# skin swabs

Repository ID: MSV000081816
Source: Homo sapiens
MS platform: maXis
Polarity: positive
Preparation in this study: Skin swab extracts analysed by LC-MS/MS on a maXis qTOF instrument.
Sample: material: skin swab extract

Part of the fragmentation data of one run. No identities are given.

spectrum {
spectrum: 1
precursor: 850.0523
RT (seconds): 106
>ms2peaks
* 209.943 (14)
* 319.923 (16)
* 319.966 (15)
* 320.036 (15)
* 516.466 (14)
* 542.864 (12)
* 544.966 (13)
* 573.981 (12)
* 617.363 (11)
* 622.073 (11)
* 673.125 (13)
* 675.970 (24)
* 718.897 (11)
* 725.658 (13)
* 807.995 (100)
* 808.997 (32)
* 809.044 (11)
* 850.057 (37)
}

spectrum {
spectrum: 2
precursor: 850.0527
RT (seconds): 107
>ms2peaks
* 228.115 (31)
* 230.150 (19)
* 285.221 (16)
* 306.863 (21)
* 403.164 (16)
* 449.959 (16)
* 456.662 (25)
* 462.014 (18)
* 527.048 (20)
* 545.200 (17)
* 583.993 (19)
* 655.966 (24)
* 734.146 (19)
* 807.960 (22)
* 808.005 (100)
* 808.066 (28)
* 808.994 (23)
* 850.057 (33)
}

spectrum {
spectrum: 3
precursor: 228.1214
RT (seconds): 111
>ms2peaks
* 97.990 (34)
* 116.073 (100)
* 140.955 (12)
* 145.929 (39)
* 175.147 (54)
* 192.121 (49)
}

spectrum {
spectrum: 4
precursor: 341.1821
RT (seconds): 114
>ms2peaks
* 95.058 (17)
* 116.067 (30)
* 136.055 (16)
* 157.065 (17)
* 158.119 (19)
* 191.088 (13)
* 212.101 (27)
* 233.075 (20)
* 242.095 (23)
* 278.072 (15)
* 297.155 (24)
* 330.172 (36)
* 341.180 (100)
}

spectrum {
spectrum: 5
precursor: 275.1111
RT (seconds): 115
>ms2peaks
* 113.961 (27)
* 146.067 (49)
* 170.058 (33)
* 184.069 (9)
* 185.078 (16)
* 188.078 (25)
* 205.096 (24)
* 234.018 (19)
* 236.067 (43)
* 259.115 (19)
* 275.112 (100)
}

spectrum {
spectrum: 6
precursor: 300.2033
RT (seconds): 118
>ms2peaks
* 102.092 (14)
* 133.085 (13)
* 134.089 (6)
* 197.131 (8)
* 257.253 (11)
* 283.172 (100)
}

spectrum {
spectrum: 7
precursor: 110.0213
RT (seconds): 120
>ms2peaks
* 78.001 (91)
* 89.010 (74)
* 96.009 (100)
* 110.022 (75)
}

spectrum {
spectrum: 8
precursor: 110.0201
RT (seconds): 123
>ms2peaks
* 89.010 (39)
* 98.015 (40)
* 99.988 (7)
* 100.944 (39)
* 110.019 (100)
}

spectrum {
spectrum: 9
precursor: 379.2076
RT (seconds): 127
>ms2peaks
* 110.076 (20)
* 136.079 (21)
* 144.103 (81)
* 156.970 (19)
* 166.067 (24)
* 190.105 (100)
* 191.105 (18)
* 221.100 (34)
* 233.048 (28)
* 247.107 (25)
* 260.169 (19)
* 274.087 (23)
* 295.021 (25)
* 332.677 (31)
* 361.131 (25)
* 371.182 (36)
* 377.189 (35)
* 377.210 (23)
}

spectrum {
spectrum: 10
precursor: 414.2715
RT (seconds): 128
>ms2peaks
* 110.068 (19)
* 120.066 (24)
* 129.067 (22)
* 132.100 (29)
* 137.060 (23)
* 162.041 (37)
* 220.151 (17)
* 226.106 (19)
* 228.121 (33)
* 231.089 (15)
* 264.185 (31)
* 269.110 (16)
* 281.098 (100)
* 282.098 (31)
* 298.097 (15)
* 302.166 (22)
* 308.200 (15)
* 371.686 (23)
}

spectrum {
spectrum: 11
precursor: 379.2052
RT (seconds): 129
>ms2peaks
* 104.055 (44)
* 153.168 (49)
* 173.137 (65)
* 176.081 (43)
* 176.104 (43)
* 183.146 (50)
* 190.106 (100)
* 217.065 (57)
* 221.105 (39)
* 274.119 (35)
* 279.144 (38)
* 282.196 (31)
* 318.662 (49)
* 332.140 (28)
* 338.934 (34)
* 344.190 (45)
* 360.134 (37)
* 377.207 (52)
}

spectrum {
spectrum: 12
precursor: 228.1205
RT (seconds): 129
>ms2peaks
* 121.083 (17)
* 145.930 (21)
* 182.087 (19)
* 186.968 (16)
* 191.186 (13)
* 205.034 (17)
* 205.964 (22)
* 211.153 (21)
* 228.117 (100)
}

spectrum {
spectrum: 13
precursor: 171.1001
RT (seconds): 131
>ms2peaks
* 107.083 (9)
* 171.098 (100)
}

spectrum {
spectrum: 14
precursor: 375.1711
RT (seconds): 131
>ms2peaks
* 142.920 (20)
* 148.070 (13)
* 188.072 (18)
* 224.110 (19)
* 228.113 (16)
* 240.131 (19)
* 245.089 (20)
* 254.103 (24)
* 261.139 (17)
* 285.023 (16)
* 293.139 (20)
* 311.211 (21)
* 331.197 (18)
* 339.113 (26)
* 354.230 (17)
* 359.126 (16)
* 373.208 (19)
* 375.168 (100)
}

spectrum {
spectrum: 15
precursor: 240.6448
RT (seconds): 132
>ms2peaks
* 120.082 (100)
* 121.083 (28)
* 149.101 (36)
* 150.063 (19)
* 158.107 (25)
* 166.083 (40)
* 171.118 (48)
* 183.152 (18)
* 195.093 (26)
* 208.101 (31)
* 210.155 (34)
* 228.165 (39)
* 229.967 (10)
* 239.119 (19)
}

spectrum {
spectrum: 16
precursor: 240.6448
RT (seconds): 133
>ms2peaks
* 87.054 (27)
* 89.063 (25)
* 95.082 (13)
* 104.056 (21)
* 120.080 (100)
* 121.084 (13)
* 121.106 (13)
* 170.124 (20)
* 183.938 (16)
* 198.905 (10)
}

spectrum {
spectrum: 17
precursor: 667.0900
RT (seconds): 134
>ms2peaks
* 129.072 (12)
* 133.099 (11)
* 165.005 (11)
* 186.969 (11)
* 225.926 (13)
* 277.188 (16)
* 341.195 (13)
* 347.177 (12)
* 351.971 (15)
* 378.192 (11)
* 415.986 (14)
* 502.234 (12)
* 621.982 (16)
* 622.028 (100)
* 623.044 (34)
* 624.019 (16)
* 656.645 (12)
* 657.827 (11)
}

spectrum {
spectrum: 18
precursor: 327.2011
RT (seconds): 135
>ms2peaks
* 89.058 (19)
* 110.072 (13)
* 120.081 (21)
* 133.082 (31)
* 163.096 (19)
* 168.058 (17)
* 177.112 (19)
* 182.111 (18)
* 185.162 (11)
* 191.090 (22)
* 198.060 (18)
* 243.140 (13)
* 252.992 (17)
* 281.137 (11)
* 285.270 (15)
* 299.980 (15)
* 323.135 (13)
* 327.197 (100)
}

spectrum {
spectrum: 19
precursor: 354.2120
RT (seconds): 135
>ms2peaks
* 99.130 (21)
* 116.073 (42)
* 194.144 (20)
* 204.122 (100)
* 205.129 (17)
* 212.108 (28)
* 248.149 (27)
* 253.120 (23)
* 253.165 (31)
* 253.287 (24)
* 255.124 (20)
* 262.927 (22)
* 296.683 (29)
* 326.220 (28)
* 328.156 (18)
* 336.196 (59)
* 337.207 (19)
* 343.215 (30)
}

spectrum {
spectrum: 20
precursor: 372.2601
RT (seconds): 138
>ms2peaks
* 89.063 (19)
* 120.051 (7)
* 130.047 (7)
* 133.081 (6)
* 161.106 (9)
* 176.126 (7)
* 195.087 (6)
* 200.100 (12)
* 216.930 (7)
* 223.149 (8)
* 293.157 (8)
* 306.699 (11)
* 327.202 (100)
* 327.327 (6)
* 328.198 (11)
* 341.179 (17)
* 354.209 (21)
* 372.258 (92)
}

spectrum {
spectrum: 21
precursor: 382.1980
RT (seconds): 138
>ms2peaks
* 136.075 (27)
* 159.080 (17)
* 165.052 (26)
* 176.106 (24)
* 182.083 (45)
* 201.123 (100)
* 202.117 (23)
* 211.065 (13)
* 223.110 (15)
* 224.089 (13)
* 269.138 (19)
* 305.155 (19)
* 306.191 (17)
* 321.148 (19)
* 336.197 (16)
* 340.191 (14)
* 364.188 (21)
* 382.200 (71)
}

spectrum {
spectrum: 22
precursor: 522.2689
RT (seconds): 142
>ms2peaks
* 131.087 (46)
* 145.140 (39)
* 147.079 (58)
* 167.085 (45)
* 170.108 (46)
* 175.115 (44)
* 183.118 (47)
* 195.116 (48)
* 229.118 (59)
* 269.158 (43)
* 273.143 (42)
* 307.135 (42)
* 398.233 (44)
* 416.208 (100)
* 480.308 (42)
* 511.587 (45)
* 518.312 (40)
* 519.270 (58)
}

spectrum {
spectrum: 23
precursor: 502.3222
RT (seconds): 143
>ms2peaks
* 86.100 (11)
* 114.093 (8)
* 183.113 (7)
* 211.104 (7)
* 221.122 (7)
* 241.152 (7)
* 256.148 (9)
* 261.154 (7)
* 264.172 (17)
* 335.036 (8)
* 378.206 (12)
* 391.695 (8)
* 394.188 (8)
* 401.108 (7)
* 437.190 (7)
* 485.288 (7)
* 499.501 (10)
* 502.319 (100)
}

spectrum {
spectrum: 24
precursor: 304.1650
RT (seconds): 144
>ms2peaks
* 120.061 (35)
* 132.080 (33)
* 159.090 (82)
* 186.110 (28)
* 188.070 (53)
* 205.191 (39)
* 224.104 (46)
* 229.086 (37)
* 235.868 (33)
* 259.147 (33)
* 265.114 (44)
* 282.089 (41)
* 287.136 (100)
* 302.178 (30)
}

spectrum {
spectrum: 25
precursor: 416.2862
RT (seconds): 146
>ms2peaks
* 87.099 (4)
* 133.089 (7)
* 160.102 (5)
* 183.055 (5)
* 204.122 (4)
* 248.150 (4)
* 262.164 (5)
* 283.167 (4)
* 302.182 (4)
* 320.994 (4)
* 366.172 (3)
* 371.224 (53)
* 372.227 (12)
* 377.211 (5)
* 380.225 (5)
* 398.233 (12)
* 401.202 (4)
* 416.286 (100)
}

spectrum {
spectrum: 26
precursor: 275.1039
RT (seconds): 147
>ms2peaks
* 104.055 (12)
* 118.060 (9)
* 130.110 (11)
* 155.067 (7)
* 156.085 (18)
* 159.089 (32)
* 169.087 (8)
* 184.077 (26)
* 185.080 (14)
* 190.091 (10)
* 197.228 (9)
* 202.048 (8)
* 202.090 (54)
* 203.088 (19)
* 231.112 (10)
* 240.069 (15)
* 240.132 (9)
* 275.103 (100)
}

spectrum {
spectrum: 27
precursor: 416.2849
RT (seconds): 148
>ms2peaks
* 89.058 (2)
* 103.042 (3)
* 134.047 (2)
* 136.072 (2)
* 177.113 (4)
* 189.019 (2)
* 205.098 (2)
* 217.138 (3)
* 228.129 (3)
* 253.093 (2)
* 314.675 (2)
* 327.210 (4)
* 353.192 (3)
* 371.228 (44)
* 372.233 (4)
* 398.191 (3)
* 398.236 (9)
* 416.286 (100)
}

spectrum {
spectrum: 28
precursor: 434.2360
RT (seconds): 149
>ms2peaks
* 110.073 (3)
* 173.075 (3)
* 185.101 (3)
* 219.140 (2)
* 226.103 (5)
* 228.119 (20)
* 229.116 (4)
* 244.089 (4)
* 247.146 (2)
* 250.063 (2)
* 261.142 (3)
* 292.029 (4)
* 396.137 (2)
* 414.219 (3)
* 415.216 (2)
* 431.973 (6)
* 432.265 (3)
* 434.236 (100)
}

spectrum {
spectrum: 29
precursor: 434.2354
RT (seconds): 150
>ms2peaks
* 145.096 (13)
* 180.097 (10)
* 188.110 (13)
* 217.914 (10)
* 228.132 (19)
* 251.095 (10)
* 253.094 (9)
* 269.142 (14)
* 283.126 (10)
* 297.160 (11)
* 310.178 (16)
* 365.146 (10)
* 372.228 (15)
* 378.807 (9)
* 386.234 (15)
* 432.257 (11)
* 432.295 (10)
* 434.238 (100)
}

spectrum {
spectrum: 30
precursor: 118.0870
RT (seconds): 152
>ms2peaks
* 99.945 (11)
* 118.086 (100)
}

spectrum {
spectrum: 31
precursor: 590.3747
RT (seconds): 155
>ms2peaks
* 88.062 (22)
* 185.056 (21)
* 186.126 (22)
* 189.126 (14)
* 229.143 (15)
* 292.166 (18)
* 313.012 (19)
* 383.136 (16)
* 390.715 (22)
* 432.654 (18)
* 469.178 (20)
* 483.248 (20)
* 483.784 (15)
* 495.249 (17)
* 526.301 (15)
* 562.556 (21)
* 581.660 (34)
* 590.368 (100)
}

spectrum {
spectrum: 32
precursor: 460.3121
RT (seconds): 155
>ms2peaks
* 103.039 (3)
* 132.097 (3)
* 133.091 (3)
* 134.085 (3)
* 185.134 (3)
* 203.143 (2)
* 215.140 (2)
* 221.146 (4)
* 231.099 (2)
* 263.142 (2)
* 367.179 (3)
* 371.220 (5)
* 415.256 (37)
* 416.257 (8)
* 423.936 (3)
* 442.266 (6)
* 443.273 (6)
* 460.309 (100)
}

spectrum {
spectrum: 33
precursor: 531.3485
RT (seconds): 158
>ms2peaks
* 128.074 (13)
* 158.117 (12)
* 190.104 (15)
* 204.123 (16)
* 220.155 (14)
* 248.150 (35)
* 292.179 (28)
* 307.078 (12)
* 356.711 (12)
* 380.233 (16)
* 402.702 (15)
* 458.276 (11)
* 468.280 (14)
* 486.292 (100)
* 487.299 (57)
* 488.295 (25)
* 508.874 (12)
* 516.303 (14)
}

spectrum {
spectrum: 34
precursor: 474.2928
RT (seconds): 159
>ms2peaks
* 88.043 (22)
* 89.058 (18)
* 103.044 (19)
* 126.056 (21)
* 129.052 (23)
* 131.067 (38)
* 203.063 (19)
* 228.127 (21)
* 232.152 (18)
* 241.156 (17)
* 248.102 (23)
* 271.110 (19)
* 285.208 (21)
* 429.231 (49)
* 435.228 (22)
* 439.234 (21)
* 456.288 (39)
* 474.288 (100)
}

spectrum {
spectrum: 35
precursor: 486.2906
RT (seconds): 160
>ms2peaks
* 130.049 (64)
* 132.102 (68)
* 167.081 (61)
* 179.111 (83)
* 185.129 (82)
* 189.137 (91)
* 199.104 (82)
* 200.982 (61)
* 208.140 (71)
* 264.192 (76)
* 279.174 (100)
* 337.196 (60)
* 373.190 (71)
* 437.205 (98)
* 461.221 (98)
* 468.216 (62)
* 476.705 (89)
* 484.265 (81)
}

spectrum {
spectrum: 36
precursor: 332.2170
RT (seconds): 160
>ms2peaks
* 152.093 (68)
* 153.969 (20)
* 154.122 (83)
* 164.083 (33)
* 173.124 (78)
* 188.065 (15)
* 201.124 (96)
* 208.040 (35)
* 225.107 (49)
* 237.025 (96)
* 242.153 (17)
* 259.080 (100)
* 278.090 (88)
* 290.173 (90)
}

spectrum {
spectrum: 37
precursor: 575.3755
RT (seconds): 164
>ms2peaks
* 114.097 (17)
* 140.031 (11)
* 197.103 (9)
* 204.125 (30)
* 219.130 (10)
* 228.122 (10)
* 248.144 (10)
* 268.082 (10)
* 292.175 (41)
* 336.201 (19)
* 380.237 (11)
* 502.317 (11)
* 519.885 (11)
* 530.317 (100)
* 531.314 (28)
* 553.110 (10)
* 560.322 (26)
* 561.340 (11)
}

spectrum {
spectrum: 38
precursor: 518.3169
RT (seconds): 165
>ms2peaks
* 97.062 (10)
* 111.074 (10)
* 134.090 (10)
* 156.080 (9)
* 159.087 (9)
* 175.116 (9)
* 201.123 (10)
* 251.149 (10)
* 317.136 (9)
* 338.882 (9)
* 360.119 (11)
* 458.196 (10)
* 473.264 (12)
* 474.269 (10)
* 500.307 (19)
* 502.304 (9)
* 516.323 (9)
* 518.315 (100)
}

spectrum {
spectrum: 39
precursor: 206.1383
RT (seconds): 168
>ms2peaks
* 102.062 (10)
* 132.088 (11)
* 152.104 (9)
* 170.125 (16)
* 183.920 (6)
* 188.129 (41)
* 206.141 (100)
}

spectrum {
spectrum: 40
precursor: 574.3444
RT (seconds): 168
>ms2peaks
* 110.071 (10)
* 116.070 (7)
* 165.068 (7)
* 204.120 (23)
* 248.150 (32)
* 292.175 (20)
* 293.189 (7)
* 308.209 (8)
* 336.203 (30)
* 337.203 (15)
* 380.226 (28)
* 381.232 (10)
* 424.250 (12)
* 468.284 (11)
* 518.248 (7)
* 526.214 (7)
* 530.310 (14)
* 574.341 (100)
}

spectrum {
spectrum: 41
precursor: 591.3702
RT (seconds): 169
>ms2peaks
* 81.035 (9)
* 157.095 (10)
* 204.118 (14)
* 248.152 (35)
* 274.165 (9)
* 292.174 (41)
* 336.201 (45)
* 380.228 (32)
* 381.227 (9)
* 411.141 (8)
* 424.252 (8)
* 468.281 (10)
* 525.291 (10)
* 529.760 (10)
* 570.328 (8)
* 574.345 (100)
* 575.345 (55)
* 588.348 (9)
}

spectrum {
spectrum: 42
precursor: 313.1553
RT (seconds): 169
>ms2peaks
* 87.084 (7)
* 88.038 (4)
* 120.080 (100)
* 121.084 (8)
* 166.085 (10)
* 168.089 (6)
* 192.062 (8)
* 205.118 (4)
* 208.060 (5)
* 229.978 (8)
* 279.072 (4)
* 294.195 (4)
* 297.115 (5)
* 299.103 (6)
* 311.307 (3)
* 313.155 (61)
}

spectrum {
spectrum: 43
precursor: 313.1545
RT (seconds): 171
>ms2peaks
* 120.082 (100)
* 122.065 (36)
* 133.084 (31)
* 161.080 (24)
* 183.214 (14)
* 211.243 (30)
* 219.128 (21)
* 230.872 (28)
* 236.144 (14)
* 237.143 (20)
* 241.121 (23)
* 251.086 (32)
* 264.179 (18)
* 267.120 (17)
* 313.158 (28)
}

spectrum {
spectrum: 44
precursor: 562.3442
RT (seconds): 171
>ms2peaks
* 86.099 (26)
* 101.075 (22)
* 133.086 (33)
* 176.020 (19)
* 223.061 (19)
* 257.196 (21)
* 259.172 (20)
* 262.092 (19)
* 353.207 (20)
* 356.175 (19)
* 376.146 (30)
* 413.698 (19)
* 510.966 (26)
* 517.295 (27)
* 526.244 (20)
* 544.324 (22)
* 547.329 (100)
* 562.345 (50)
}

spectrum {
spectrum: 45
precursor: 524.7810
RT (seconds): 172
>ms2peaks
* 101.090 (32)
* 111.079 (34)
* 137.081 (27)
* 171.149 (62)
* 181.061 (26)
* 199.142 (30)
* 213.089 (33)
* 219.129 (26)
* 286.152 (57)
* 287.018 (35)
* 288.129 (26)
* 385.196 (29)
* 387.198 (32)
* 442.157 (30)
* 500.072 (60)
* 508.115 (42)
* 522.653 (49)
* 524.780 (100)
}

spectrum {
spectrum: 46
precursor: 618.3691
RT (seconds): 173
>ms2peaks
* 199.056 (21)
* 248.151 (36)
* 289.946 (23)
* 290.930 (22)
* 292.190 (31)
* 293.183 (20)
* 308.137 (20)
* 366.709 (20)
* 380.235 (38)
* 393.977 (23)
* 424.248 (46)
* 438.232 (19)
* 468.283 (32)
* 477.989 (19)
* 540.007 (19)
* 541.026 (18)
* 569.311 (19)
* 618.363 (100)
}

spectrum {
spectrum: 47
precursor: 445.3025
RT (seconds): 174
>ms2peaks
* 155.050 (16)
* 173.131 (17)
* 175.082 (16)
* 185.163 (59)
* 197.103 (17)
* 214.156 (16)
* 233.149 (100)
* 234.151 (31)
* 245.181 (14)
* 293.059 (16)
* 296.186 (19)
* 314.211 (33)
* 315.210 (14)
* 394.741 (24)
* 420.232 (16)
* 427.284 (26)
* 437.734 (19)
* 445.297 (50)
}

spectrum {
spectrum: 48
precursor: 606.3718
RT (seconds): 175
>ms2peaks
* 90.071 (21)
* 119.047 (14)
* 134.091 (14)
* 177.089 (17)
* 187.104 (30)
* 323.165 (19)
* 411.227 (17)
* 424.461 (19)
* 482.300 (17)
* 509.944 (16)
* 544.305 (15)
* 559.595 (29)
* 561.297 (22)
* 567.272 (25)
* 582.772 (17)
* 588.285 (27)
* 594.719 (16)
* 606.370 (100)
}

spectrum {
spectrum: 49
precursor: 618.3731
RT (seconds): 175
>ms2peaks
* 130.070 (37)
* 181.079 (50)
* 189.103 (41)
* 221.129 (38)
* 225.936 (37)
* 245.934 (35)
* 274.943 (35)
* 275.092 (48)
* 372.967 (39)
* 393.986 (39)
* 413.987 (38)
* 415.994 (35)
* 433.970 (45)
* 455.988 (53)
* 540.006 (100)
* 558.023 (55)
* 560.467 (61)
* 573.250 (39)
}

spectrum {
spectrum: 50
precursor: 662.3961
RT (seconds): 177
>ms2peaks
* 129.101 (51)
* 170.098 (48)
* 201.120 (85)
* 228.135 (46)
* 233.157 (55)
* 275.157 (40)
* 276.144 (44)
* 336.201 (77)
* 380.232 (65)
* 407.170 (48)
* 424.249 (40)
* 480.298 (53)
* 482.303 (40)
* 512.290 (56)
* 554.274 (41)
* 634.406 (47)
* 646.352 (100)
* 655.830 (53)
}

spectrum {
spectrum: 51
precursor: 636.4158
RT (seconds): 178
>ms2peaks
* 129.102 (8)
* 133.083 (11)
* 205.117 (7)
* 219.132 (7)
* 257.122 (7)
* 272.165 (7)
* 277.113 (9)
* 294.197 (7)
* 311.133 (16)
* 444.033 (7)
* 470.779 (7)
* 549.975 (9)
* 576.650 (7)
* 591.374 (10)
* 616.820 (8)
* 622.092 (8)
* 634.844 (10)
* 636.420 (100)
}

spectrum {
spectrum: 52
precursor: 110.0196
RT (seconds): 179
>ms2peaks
* 77.998 (16)
* 89.507 (42)
* 97.514 (23)
* 98.514 (100)
* 100.605 (4)
* 110.019 (81)
}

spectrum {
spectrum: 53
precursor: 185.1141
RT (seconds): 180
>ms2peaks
* 97.979 (11)
* 113.965 (16)
* 143.961 (10)
* 167.104 (12)
* 168.108 (12)
* 185.112 (100)
}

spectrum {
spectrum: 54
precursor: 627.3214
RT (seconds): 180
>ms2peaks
* 83.060 (10)
* 110.074 (10)
* 169.128 (11)
* 170.136 (9)
* 215.139 (16)
* 229.127 (10)
* 266.118 (10)
* 321.203 (9)
* 421.671 (11)
* 455.255 (10)
* 485.236 (9)
* 495.176 (10)
* 569.311 (28)
* 585.340 (9)
* 617.812 (9)
* 624.366 (11)
* 625.328 (14)
* 627.320 (100)
}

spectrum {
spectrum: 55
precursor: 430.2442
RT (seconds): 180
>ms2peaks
* 118.063 (8)
* 134.961 (10)
* 159.062 (10)
* 175.119 (9)
* 208.003 (10)
* 215.963 (12)
* 216.125 (27)
* 221.090 (12)
* 228.118 (9)
* 255.079 (10)
* 260.895 (14)
* 298.198 (12)
* 323.172 (10)
* 378.233 (16)
* 383.197 (15)
* 417.749 (17)
* 425.138 (10)
* 430.240 (100)
}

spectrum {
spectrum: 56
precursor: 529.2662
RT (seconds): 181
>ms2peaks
* 87.101 (43)
* 136.073 (43)
* 136.102 (18)
* 188.071 (22)
* 223.109 (20)
* 224.110 (17)
* 251.100 (17)
* 329.151 (78)
* 330.154 (28)
* 332.173 (23)
* 333.138 (17)
* 340.169 (22)
* 346.173 (18)
* 365.182 (21)
* 414.260 (21)
* 425.229 (23)
* 483.266 (20)
* 529.263 (100)
}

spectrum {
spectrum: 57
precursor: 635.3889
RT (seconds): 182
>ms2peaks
* 129.104 (86)
* 148.061 (54)
* 177.118 (100)
* 189.124 (65)
* 217.082 (87)
* 284.120 (74)
* 371.152 (70)
* 375.174 (77)
* 382.239 (83)
* 513.315 (77)
* 568.601 (90)
* 570.941 (64)
* 589.875 (62)
* 606.383 (67)
* 608.812 (63)
* 617.364 (63)
* 619.347 (80)
* 619.398 (60)
}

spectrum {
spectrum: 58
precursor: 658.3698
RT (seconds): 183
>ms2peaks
* 136.074 (35)
* 156.073 (39)
* 197.132 (33)
* 235.104 (31)
* 258.172 (35)
* 313.158 (33)
* 337.134 (31)
* 354.190 (37)
* 366.188 (50)
* 391.202 (32)
* 419.021 (39)
* 475.211 (33)
* 491.274 (31)
* 563.628 (33)
* 574.336 (49)
* 614.318 (46)
* 631.333 (43)
* 658.361 (100)
}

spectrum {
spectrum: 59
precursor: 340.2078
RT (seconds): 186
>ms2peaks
* 89.058 (100)
* 100.980 (30)
* 102.072 (43)
* 133.086 (99)
* 184.873 (32)
* 196.858 (16)
* 243.145 (79)
* 249.082 (30)
* 265.158 (25)
* 288.118 (12)
* 293.095 (23)
* 309.192 (23)
* 319.189 (31)
* 327.206 (18)
}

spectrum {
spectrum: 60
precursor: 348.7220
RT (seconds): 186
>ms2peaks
* 89.059 (100)
* 102.068 (60)
* 103.041 (22)
* 133.083 (48)
* 135.096 (21)
* 142.943 (37)
* 157.085 (26)
* 159.125 (28)
* 177.116 (41)
* 178.121 (22)
* 182.121 (28)
* 219.118 (25)
* 221.140 (22)
* 242.048 (26)
* 318.207 (22)
* 328.962 (23)
* 340.206 (36)
* 340.713 (23)
}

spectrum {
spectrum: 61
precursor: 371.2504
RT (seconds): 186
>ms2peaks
* 117.088 (17)
* 131.067 (24)
* 133.088 (22)
* 160.139 (22)
* 177.115 (100)
* 199.180 (26)
* 201.115 (30)
* 221.133 (38)
* 227.172 (16)
* 236.120 (21)
* 262.174 (23)
* 265.162 (26)
* 290.159 (34)
* 307.213 (20)
* 334.183 (30)
* 353.222 (29)
* 369.186 (42)
* 369.301 (26)
}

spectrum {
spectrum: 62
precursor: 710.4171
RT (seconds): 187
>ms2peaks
* 110.068 (12)
* 147.070 (10)
* 164.059 (10)
* 177.112 (22)
* 187.086 (10)
* 240.125 (10)
* 256.131 (12)
* 279.152 (11)
* 353.209 (9)
* 442.278 (9)
* 484.796 (11)
* 527.304 (9)
* 589.161 (11)
* 603.253 (10)
* 668.679 (9)
* 693.381 (29)
* 705.152 (9)
* 710.419 (100)
}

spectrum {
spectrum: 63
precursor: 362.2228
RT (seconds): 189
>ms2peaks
* 89.060 (100)
* 90.062 (14)
* 102.066 (24)
* 113.059 (9)
* 130.086 (10)
* 131.066 (11)
* 133.086 (72)
* 155.098 (14)
* 177.115 (34)
* 180.134 (9)
* 191.089 (8)
* 193.048 (46)
* 194.068 (11)
* 199.126 (9)
* 221.137 (24)
* 228.118 (10)
* 341.193 (9)
* 362.226 (12)
}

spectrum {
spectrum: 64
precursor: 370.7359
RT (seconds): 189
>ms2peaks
* 89.060 (44)
* 89.092 (10)
* 102.069 (13)
* 133.087 (100)
* 134.088 (27)
* 142.090 (8)
* 155.098 (11)
* 168.109 (8)
* 177.111 (68)
* 188.103 (15)
* 199.123 (27)
* 221.135 (19)
* 228.127 (8)
* 265.162 (11)
* 323.047 (8)
* 337.717 (11)
* 362.222 (19)
* 362.721 (20)
}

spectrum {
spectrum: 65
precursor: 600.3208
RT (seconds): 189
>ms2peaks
* 102.056 (40)
* 159.089 (54)
* 170.059 (51)
* 201.089 (30)
* 214.116 (46)
* 244.092 (44)
* 265.179 (24)
* 298.185 (23)
* 345.222 (100)
* 372.209 (42)
* 383.187 (24)
* 416.261 (36)
* 436.260 (29)
* 458.303 (35)
* 514.263 (24)
* 529.345 (34)
* 571.279 (28)
* 597.936 (25)
}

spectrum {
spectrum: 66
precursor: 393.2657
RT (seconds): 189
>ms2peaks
* 132.078 (92)
* 134.089 (61)
* 156.094 (73)
* 186.128 (61)
* 201.110 (70)
* 261.936 (67)
* 267.164 (43)
* 295.219 (32)
* 297.192 (30)
* 310.169 (78)
* 311.172 (100)
* 314.146 (57)
* 349.189 (62)
* 353.212 (28)
* 357.231 (41)
* 391.183 (53)
}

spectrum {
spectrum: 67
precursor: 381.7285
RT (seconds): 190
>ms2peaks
* 89.060 (57)
* 102.066 (74)
* 104.077 (41)
* 133.090 (100)
* 177.114 (36)
* 179.069 (54)
* 232.126 (34)
* 248.137 (52)
* 254.138 (43)
* 262.837 (17)
* 277.126 (35)
* 289.182 (31)
* 309.190 (42)
* 318.007 (45)
* 319.006 (37)
* 320.157 (43)
* 341.007 (39)
* 354.224 (45)
}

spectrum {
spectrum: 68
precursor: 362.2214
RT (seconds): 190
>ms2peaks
* 89.058 (72)
* 131.071 (49)
* 133.086 (93)
* 159.061 (43)
* 172.039 (63)
* 177.116 (58)
* 193.049 (54)
* 193.956 (50)
* 221.137 (72)
* 265.159 (57)
* 277.140 (49)
* 278.918 (63)
* 298.117 (52)
* 301.145 (40)
* 309.022 (41)
* 309.172 (44)
* 344.090 (40)
* 362.224 (100)
}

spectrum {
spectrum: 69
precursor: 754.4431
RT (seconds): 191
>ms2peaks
* 103.037 (21)
* 163.092 (14)
* 201.036 (19)
* 208.132 (14)
* 213.141 (14)
* 252.110 (14)
* 255.106 (15)
* 256.025 (17)
* 258.113 (19)
* 294.147 (17)
* 315.182 (20)
* 481.283 (15)
* 697.468 (26)
* 735.535 (26)
* 737.413 (30)
* 738.523 (14)
* 752.366 (15)
* 754.452 (100)
}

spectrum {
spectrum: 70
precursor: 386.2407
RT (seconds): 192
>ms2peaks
* 87.047 (13)
* 89.059 (43)
* 102.067 (10)
* 130.090 (13)
* 133.086 (100)
* 134.091 (22)
* 135.087 (10)
* 146.097 (10)
* 155.103 (14)
* 156.096 (10)
* 175.106 (10)
* 177.112 (75)
* 221.136 (24)
* 223.155 (10)
* 236.061 (8)
* 252.166 (12)
* 287.173 (9)
* 371.220 (8)
}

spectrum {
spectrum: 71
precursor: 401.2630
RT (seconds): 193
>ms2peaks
* 89.062 (32)
* 89.084 (18)
* 90.062 (19)
* 102.066 (25)
* 133.085 (100)
* 155.096 (40)
* 177.111 (85)
* 221.138 (41)
* 230.158 (27)
* 240.101 (23)
* 240.234 (18)
* 271.134 (18)
* 304.685 (21)
* 383.275 (20)
* 384.230 (32)
* 384.247 (30)
* 384.740 (19)
* 395.229 (19)
}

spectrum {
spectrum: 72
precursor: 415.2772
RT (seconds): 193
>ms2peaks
* 103.040 (42)
* 133.086 (81)
* 146.082 (66)
* 177.118 (54)
* 200.877 (42)
* 218.920 (100)
* 219.029 (64)
* 219.061 (61)
* 227.179 (98)
* 228.101 (47)
* 265.193 (43)
* 295.191 (53)
* 313.202 (47)
* 318.685 (43)
* 336.662 (57)
* 380.026 (93)
* 393.221 (56)
* 393.754 (98)
}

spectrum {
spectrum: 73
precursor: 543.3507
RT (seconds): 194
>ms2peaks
* 87.101 (28)
* 129.106 (26)
* 166.084 (29)
* 185.127 (34)
* 195.110 (27)
* 200.144 (26)
* 201.145 (41)
* 209.165 (28)
* 228.132 (57)
* 233.071 (30)
* 246.145 (100)
* 298.209 (31)
* 342.205 (32)
* 376.341 (36)
* 383.197 (23)
* 389.957 (27)
* 526.343 (45)
* 543.355 (82)
}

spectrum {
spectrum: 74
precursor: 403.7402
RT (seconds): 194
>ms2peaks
* 130.063 (25)
* 131.071 (33)
* 133.088 (30)
* 135.046 (17)
* 146.046 (16)
* 149.010 (14)
* 156.099 (17)
* 193.049 (100)
* 194.054 (24)
* 211.193 (19)
* 221.132 (17)
* 237.076 (40)
* 238.078 (23)
* 276.147 (26)
* 344.295 (23)
* 345.297 (22)
* 387.166 (51)
* 395.222 (19)
}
